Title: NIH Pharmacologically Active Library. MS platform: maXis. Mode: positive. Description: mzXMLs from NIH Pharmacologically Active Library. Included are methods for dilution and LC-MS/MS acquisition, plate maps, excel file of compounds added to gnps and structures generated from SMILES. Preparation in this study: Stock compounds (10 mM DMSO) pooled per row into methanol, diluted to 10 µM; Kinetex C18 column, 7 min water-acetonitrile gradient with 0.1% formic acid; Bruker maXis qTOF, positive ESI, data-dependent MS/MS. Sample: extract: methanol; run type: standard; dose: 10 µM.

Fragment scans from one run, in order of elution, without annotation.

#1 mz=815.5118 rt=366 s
strong (>30%): 815.508
medium (5-30%): 217.078 220.931 281.162 288.140 288.914 321.113 359.244 362.068 366.894 371.134 374.824 395.229 400.792 431.214 472.160 486.163 507.175 560.778 562.211 595.854 600.747 625.826 649.691 674.085 690.195 692.576 732.699

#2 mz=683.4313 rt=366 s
strong (>30%): 683.432
medium (5-30%): 111.043 127.938 159.063 188.063 215.051 239.057 243.115 250.066 320.247 333.165 341.217 347.158 391.191 399.339 401.893 416.443 520.375 521.243 525.291 536.218 568.468 579.747 595.286 597.316 599.338 611.321 632.436

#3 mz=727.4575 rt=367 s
strong (>30%): 727.454
medium (5-30%): 287.142 641.343
weak (<5%): 107.966 155.064 172.065 199.087 199.137 219.095 227.122 243.118 301.128 335.126 374.200 375.194 429.719 456.927 479.243 479.807 507.237 512.739 514.706 568.805 596.324 615.328 619.002 638.174 680.694

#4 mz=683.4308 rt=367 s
strong (>30%): 683.427
medium (5-30%): 77.972 120.055 155.081 159.970 169.078 185.080 199.096 243.118 261.104 287.151 335.119 377.159 419.227 597.328 680.457
weak (<5%): 185.113 215.086 227.127 347.178 368.153 371.164 378.192 391.187 592.429 598.304 644.480 672.963

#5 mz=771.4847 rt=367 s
strong (>30%): 771.485
medium (5-30%): 119.080 133.090 151.075 174.994 184.096 200.865 219.170 220.177 243.121 260.133 300.083 307.213 315.173 319.133 335.925 371.168 371.287 399.212 449.073 455.295 493.303 522.052 523.294 571.813 580.077 641.613 684.418

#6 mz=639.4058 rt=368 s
strong (>30%): 639.401
medium (5-30%): 97.020 112.039 127.034 172.068 178.048 183.103 185.067 186.092 199.093 271.143 276.161 301.141 335.121 361.095 368.844 375.197 392.188 415.996 430.933 460.790 467.389 471.097 499.045 513.257 582.337 599.323 619.002

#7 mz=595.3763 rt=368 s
strong (>30%): 595.384
medium (5-30%): 44.905 155.076 161.973 176.086 199.142 204.879 229.151 243.167 249.041 258.905 270.186 320.243 332.163 335.121 336.143 371.153 416.057 417.991 450.335 469.241 488.848 495.365 509.279 512.739 519.331 523.321 593.393

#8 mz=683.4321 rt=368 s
strong (>30%): 683.431
weak (<5%): 102.088 132.045 155.067 156.073 170.089 171.058 177.112 183.192 216.085 243.124 259.112 271.151 301.142 301.961 315.172 324.234 331.176 347.158 391.195 472.104 514.457 542.851 552.161 597.322 628.162 633.762 667.069

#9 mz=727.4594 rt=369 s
strong (>30%): 727.459
medium (5-30%): 112.046 134.996 154.945 155.915 169.021 169.081 199.086 274.144 287.073 287.144 301.140 301.164 306.095 323.131 331.162 350.892 419.183 446.205 500.228 502.251 505.794 522.884 549.107 563.297 584.650 605.816 634.609

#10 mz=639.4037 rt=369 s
strong (>30%): 639.405
medium (5-30%): 200.100 249.034 279.049 287.138 301.142 339.678 361.188 375.202 553.304
weak (<5%): 75.987 155.064 183.831 186.089 215.094 264.802 288.146 297.063 302.158 332.159 332.239 365.183 374.234 391.186 495.556 554.293 559.016 629.595

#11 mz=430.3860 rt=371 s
strong (>30%): 311.293
medium (5-30%): 109.104 114.993 121.098 131.036 135.116 147.125 179.014 185.983 222.151 235.079 249.185 281.091 283.151 286.877 305.176 309.048 312.296 313.299 315.152 324.331 326.319 337.137 340.316 342.232 346.191 428.329 430.388

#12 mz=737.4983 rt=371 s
strong (>30%): 737.496
medium (5-30%): 134.093 142.933 163.127 179.107 223.995 249.990 261.052 287.147 316.988 323.199 382.313 399.184 400.190 445.058 461.183 474.858 487.823 536.023 541.484 596.952 615.555 618.383 622.285 633.386 726.542 735.471 735.519

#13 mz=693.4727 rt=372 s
strong (>30%): 693.469
medium (5-30%): 123.084 147.075 199.134 207.070 226.948 236.170 246.888 257.760 284.059 301.137 356.180 361.144 380.328 385.977 393.198 394.335 417.207 419.175 430.144 437.528 464.927 469.819 543.033 551.227 561.829 690.503 691.042

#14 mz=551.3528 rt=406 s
strong (>30%): 107.083 144.949 187.035 201.125 227.920 268.143 275.821 283.130 285.137 286.113 292.113 294.093 309.065 331.097 346.173 367.138 369.215 385.219 431.210 483.827 511.289 513.276 523.340
medium (5-30%): 189.019 465.257 484.195 545.941 551.351

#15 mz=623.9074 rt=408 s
strong (>30%): 564.860 565.358 620.895 621.899 623.910
medium (5-30%): 150.052 283.175 291.151 292.161 331.695 354.713 368.353 438.263 460.291 510.862 550.866 551.374 553.885 561.407 567.857 568.370 568.869 606.911 607.406 609.910 610.904 614.896 621.404

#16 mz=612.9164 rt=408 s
strong (>30%): 100.111 101.115 556.867 557.379
medium (5-30%): 114.092 136.116 156.139 158.208 182.115 185.140 224.164 246.054 281.165 284.190 295.009 302.187 332.200 349.235 358.239 360.226 386.764 427.112 429.276 437.781 463.328 549.383 561.374 604.398

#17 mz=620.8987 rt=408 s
strong (>30%): 564.857 565.356 567.861 568.366 620.895
medium (5-30%): 100.110 153.102 210.147 224.162 262.147 288.836 289.178 310.183 383.884 488.315 488.822 529.354 550.860 551.348 565.851 566.356 568.879 571.886 611.897 612.391 612.878 615.392 618.053

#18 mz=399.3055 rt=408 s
strong (>30%): 399.306
medium (5-30%): 123.119 158.050 184.983 187.095 190.162 234.186 243.137 250.151 252.170 254.156 278.150 279.229 283.258 291.134 294.226 296.120 301.115 310.828 315.867 342.144 352.265 353.675 355.992 358.140 369.242 384.473 386.678

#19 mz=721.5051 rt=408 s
strong (>30%): 721.505
medium (5-30%): 133.084 157.078 231.156 347.059 457.707 482.279 525.300 604.628 639.408
weak (<5%): 139.039 196.101 301.139 315.191 385.094 428.252 460.867 483.241 510.183 564.882 568.459 581.378 605.372 623.906 634.355 649.630 683.414 719.955

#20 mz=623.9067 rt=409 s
strong (>30%): 564.851 565.352 620.901 623.908
medium (5-30%): 100.112 189.181 210.142 224.161 249.120 279.130 312.680 330.689 331.715 363.247 400.768 401.753 518.357 551.361 565.875 567.866 568.370 569.378 611.868 611.907 614.835 615.391 621.401 621.893

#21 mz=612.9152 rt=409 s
strong (>30%): 100.111 156.138 224.161 561.380
medium (5-30%): 157.098 256.174 269.172 293.203 312.191 326.845 337.711 354.296 358.240 373.231 393.757 415.290 429.276 429.765 436.783 444.303 459.300 516.302 549.094 556.870 557.888 575.408 588.361 604.403

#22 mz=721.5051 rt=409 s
strong (>30%): 721.503
medium (5-30%): 127.039 158.957 184.894 210.138 265.162 267.169 305.242 311.281 354.986 368.350 383.268 419.907 489.747 504.096 511.442 525.288 543.093 560.283 583.837 619.364 624.421 624.890 629.796 642.340 651.341 677.075 713.315

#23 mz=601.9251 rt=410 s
strong (>30%): 100.111 156.102 156.137 199.142 224.161 241.191
medium (5-30%): 100.037 114.090 115.095 128.107 138.125 142.084 166.120 167.121 171.146 184.131 185.098 210.148 228.137 242.193 251.174 270.180 298.210 323.227 354.279 383.256 397.277 425.310

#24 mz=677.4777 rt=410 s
strong (>30%): 677.478
medium (5-30%): 539.976 568.383
weak (<5%): 123.086 198.177 210.149 221.118 243.941 249.173 253.163 355.234 400.980 470.385 481.968 493.158 493.250 507.865 511.267 523.841 554.887 556.821 571.138 576.340 595.957 621.397 623.289 624.393 675.222

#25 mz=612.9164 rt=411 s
strong (>30%): 100.112 156.134 210.150 490.358 500.821 561.369
medium (5-30%): 100.043 109.101 125.097 185.080 194.113 302.206 360.789 363.197 365.747 392.247 406.270 429.782 430.281 436.791 479.328 491.316 501.333 505.343 556.862 558.099 603.915 612.914

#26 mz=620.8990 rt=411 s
strong (>30%): 564.856 565.357 565.857 567.851 620.894
medium (5-30%): 224.165 253.040 255.140 294.166 308.674 337.729 349.852 365.675 373.827 382.875 421.748 436.771 488.303 550.850 552.373 559.313 563.383 566.370 568.357 611.891 612.402 612.885 615.405

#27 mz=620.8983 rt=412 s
strong (>30%): 564.851 614.898 620.897
medium (5-30%): 100.112 107.089 193.033 224.163 268.145 294.168 297.695 346.191 361.231 373.216 374.685 488.317 535.305 535.817 550.853 553.861 565.365 565.857 566.357 566.373 567.863 596.700 611.897 612.902 617.897

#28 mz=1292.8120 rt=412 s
strong (>30%): 1134.745 1135.732 1224.832 1225.831 1226.835
medium (5-30%): 114.103 252.028 383.264 455.240 615.428 624.422 741.773 858.569 871.742 939.597 954.844 979.636 1000.667 1013.375 1112.757 1113.711 1131.723 1133.730 1136.697 1225.158 1225.321 1226.996 1227.822

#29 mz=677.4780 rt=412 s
strong (>30%): 120.051 219.104 224.162 246.100 301.215 352.691 354.150 383.124 383.210 392.172 392.243 435.262 496.252 505.343 511.250 511.843 540.249 570.301 570.839 576.841 620.440 621.915 623.324 623.912 624.420 672.272 674.379 677.472

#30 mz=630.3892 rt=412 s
strong (>30%): 100.109 168.996 224.163 224.203 292.164 299.087 305.155 351.183 382.224 388.205 397.188 493.303 493.785 538.834 608.386 619.300 620.881 628.366
medium (5-30%): 133.086 161.004 196.999 361.216 394.185 397.200 418.236 425.242 444.253 460.282

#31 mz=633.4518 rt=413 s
strong (>30%): 633.452
medium (5-30%): 100.109 101.099 169.117 182.118 187.030 204.956 225.167 247.129 257.019 340.677 355.189 355.680 361.122 377.689 387.868 404.731 405.700 433.756 447.244 452.750 461.765 465.811 496.789 541.040 552.246 616.895 630.395

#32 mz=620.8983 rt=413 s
strong (>30%): 182.121 210.146 357.176 418.782 488.309 564.857 565.353 565.859 566.348 567.854 568.369 611.886 612.394 612.402 615.377 620.893
medium (5-30%): 50.028 138.054 280.098 356.247 384.719 419.283 467.301 488.835 501.306 537.846 592.923 615.413

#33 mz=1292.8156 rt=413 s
strong (>30%): 1136.736 1224.837 1225.821 1226.842
medium (5-30%): 144.066 181.105 300.707 301.222 526.272 555.244 643.102 736.389 868.876 883.576 906.634 1018.908 1032.582 1112.777 1113.790 1134.152 1134.709 1135.726 1136.678 1198.891 1224.939 1226.054 1226.965 1227.838

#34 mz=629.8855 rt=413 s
strong (>30%): 100.110 157.103 173.929 210.149 224.163 263.053 313.155 373.150 390.735 453.750 512.230 572.838
medium (5-30%): 47.004 253.147 261.114 299.089 313.184 316.195 380.153 383.093 431.719 444.748 486.229 487.239 488.272 497.268 595.616 627.440

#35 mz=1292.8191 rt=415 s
strong (>30%): 1134.721 1135.717 1224.825 1225.828 1226.831
medium (5-30%): 104.008 318.220 413.277 425.320 503.711 518.348 624.412 629.361 713.480 784.476 858.786 945.011 970.388 1021.591 1124.641 1128.703 1135.856 1143.671 1197.789 1224.653 1224.933 1227.858 1228.821

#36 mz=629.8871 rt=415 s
strong (>30%): 100.109 154.082 157.028 157.091 211.155 224.164 225.158 226.085 233.176 259.935 263.041 263.134 299.115 305.155 306.154 326.158 344.150 374.112 380.223 426.774 430.219 482.248 575.337
medium (5-30%): 128.107 226.050 304.165 314.150 445.239

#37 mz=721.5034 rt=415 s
strong (>30%): 623.912 721.505
medium (5-30%): 102.090 117.069 135.008 153.164 158.967 246.860 277.141 301.142 336.275 364.355 387.128 406.118 406.210 413.236 426.232 505.285 583.833 620.907 621.903 633.427 639.599 641.407 671.963 685.437 719.383 719.484

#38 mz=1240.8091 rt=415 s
strong (>30%): 337.031 435.773 482.287 571.762 676.594 728.713 785.708 789.518 825.974 853.596 888.844 929.211 929.806 962.715 1045.774 1128.666 1192.786 1209.805 1210.920 1213.887 1222.863 1225.851 1236.613 1238.824 1240.814
medium (5-30%): 648.803 839.610 1098.680

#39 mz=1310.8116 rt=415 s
strong (>30%): 305.159 535.365 539.315 636.818 940.989 998.660 1022.705 1094.606 1130.710 1224.831 1225.834 1225.932 1226.831
medium (5-30%): 244.937 369.254 503.336 594.073 606.645 705.215 876.197 902.473 1113.739 1113.827 1122.666 1134.669 1135.739 1228.877 1241.840

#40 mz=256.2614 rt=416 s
strong (>30%): 78.002 97.101 120.892 130.115 143.985 145.078 167.089 171.101 172.115 182.098 184.109 193.866 197.089 198.133 224.141 256.260
medium (5-30%): 95.087 102.086 116.107 122.123 149.124 184.072 186.086 192.900 199.022 210.138 226.190 241.195

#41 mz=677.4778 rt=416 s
strong (>30%): 677.483
medium (5-30%): 102.947 138.129 139.132 143.062 283.134 325.239 347.218 439.746 457.119 462.270 463.829 482.218 514.774 575.834 576.349 586.404 592.270 594.816 620.916 622.365 623.903 624.413 625.079 654.189 672.226 673.282 675.678

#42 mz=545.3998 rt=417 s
strong (>30%): 545.398
medium (5-30%): 95.004 121.102 159.040 183.109 204.100 233.079 261.095 263.112 288.069 289.791 298.169 310.138 333.180 337.119 341.063 347.919 349.179 360.026 378.328 397.139 409.265 409.720 420.242 471.370 501.338 507.368 543.400

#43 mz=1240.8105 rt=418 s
strong (>30%): 377.075 797.092 1128.725 1240.826
medium (5-30%): 260.944 297.132 451.346 488.876 554.377 575.352 630.866 636.452 791.242 802.530 809.554 812.757 831.103 833.204 930.432 997.837 1086.903 1128.700 1134.766 1143.201 1151.169 1210.869 1211.822 1238.836

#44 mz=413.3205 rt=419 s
strong (>30%): 413.321
medium (5-30%): 56.960 95.086 140.137 145.933 147.082 153.002 162.125 168.057 179.065 209.072 210.063 221.219 239.162 253.141 258.957 266.000 273.265 312.114 316.794 326.158 331.205 331.692 335.058 353.986 354.211 364.979 377.160

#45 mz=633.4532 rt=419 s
strong (>30%): 99.060 100.111 224.162 287.158 341.225 342.671 411.232 473.278 633.453
medium (5-30%): 101.117 140.080 175.007 182.117 192.831 243.121 254.146 261.066 272.124 299.156 301.138 302.079 312.220 323.225 338.110 434.229 444.736 483.295 484.073

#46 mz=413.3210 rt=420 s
strong (>30%): 413.323
medium (5-30%): 93.072 109.076 109.097 111.112 121.099 121.971 140.963 145.054 146.060 150.975 167.857 189.167 210.121 215.837 218.118 220.107 238.150 244.137 289.175 289.293 292.079 301.008 323.224 323.812 368.413 385.461 387.249

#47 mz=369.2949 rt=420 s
strong (>30%): 369.299
medium (5-30%): 89.978 107.083 111.037 123.117 131.050 145.030 145.064 151.038 155.087 159.080 162.100 163.107 167.056 177.057 182.108 187.073 191.141 194.996 195.071 196.112 255.096 256.168 272.220 336.148 342.369 367.275 367.397

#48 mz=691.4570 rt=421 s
strong (>30%): 691.454
medium (5-30%): 81.025 126.052 132.990 133.974 210.156 224.160 235.147 293.257 313.244 333.867 427.737 542.704 556.333 567.871 570.858 578.832 604.398 609.355 621.904 623.871 624.398 624.900 624.913 625.398 645.462 651.488 686.461

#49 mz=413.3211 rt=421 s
strong (>30%): 413.320
medium (5-30%): 101.117 132.071 167.986 168.179 171.969 177.115 179.035 181.084 184.110 189.173 225.891 270.141 302.148 317.840 319.773 322.009 327.083 352.389 358.988 366.315 366.410 368.245 372.235 373.250 386.380 389.253 409.091

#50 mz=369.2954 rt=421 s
strong (>30%): 177.054 369.296
medium (5-30%): 71.037 88.099 98.106 107.050 122.092 124.910 145.025 170.105 179.065 181.912 187.959 220.097 224.099 231.084 238.077 240.163 259.127 267.928 268.247 273.867 285.003 311.207 322.810 352.247 352.400 366.322

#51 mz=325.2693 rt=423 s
strong (>30%): 103.052 115.971 132.080 134.089 135.121 149.131 182.993 184.112 185.118 185.125 185.133 195.102 196.107 202.862 203.898 212.142 230.875 231.883 240.167 305.166 305.966 307.116 313.194 325.267
medium (5-30%): 158.975 185.221
